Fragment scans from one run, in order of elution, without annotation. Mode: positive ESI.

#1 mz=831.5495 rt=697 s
831.5443:100 309.2802:18 310.2826:5 639.4998:3 184.0737:2 146.9849:2 385.2730:2 481.3528:2 437.2331:2 265.2536:1 548.2900:1

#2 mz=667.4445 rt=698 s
667.4423:100 309.2824:3 665.5291:2 664.7343:2 481.3064:2

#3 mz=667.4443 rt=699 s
667.4490:100 309.2800:4 621.4224:3 87.0481:3 563.3837:3

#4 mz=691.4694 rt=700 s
691.4694:100 689.9602:19 689.4517:14 309.2823:7 667.4530:6 667.7725:4 538.5944:4

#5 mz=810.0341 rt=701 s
810.0355:100 184.0733:34 639.4958:26 640.4998:24 309.2788:16 808.4968:6 807.5754:4 385.2719:4 641.5112:4 753.1453:4 806.5941:4

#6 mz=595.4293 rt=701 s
595.4279:100 595.4919:20 595.3792:9

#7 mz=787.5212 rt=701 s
787.5159:100 184.0730:21 785.5115:15 309.2781:14 645.4875:7

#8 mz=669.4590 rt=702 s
667.4484:100 667.7865:100 669.4540:100 667.1078:56 666.7703:33 667.9364:8 309.2772:7 666.5430:5 651.7648:4 667.5840:4 667.5372:3

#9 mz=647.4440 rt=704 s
647.4439:100 577.4410:13 645.9333:9 645.4191:8

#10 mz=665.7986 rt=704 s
663.4572:100

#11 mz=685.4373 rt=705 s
685.4375:100 683.4342:1

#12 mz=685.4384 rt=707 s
685.4377:100

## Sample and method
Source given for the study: food metagenome
MS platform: maXis
Study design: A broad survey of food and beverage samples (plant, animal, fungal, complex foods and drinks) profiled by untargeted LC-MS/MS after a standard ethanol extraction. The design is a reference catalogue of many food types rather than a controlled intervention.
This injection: material: Pork_bacon_NS_as_to_fresh_smoked_or_cured_cooked; method: C18 reverse phase UHPLC, ESI positive, Bruker maXis impact HD; setting: solid material, frozen; extract: ethanol-water (19:1)
Project: GFOP - Food - Beverage - Data set 1
Repository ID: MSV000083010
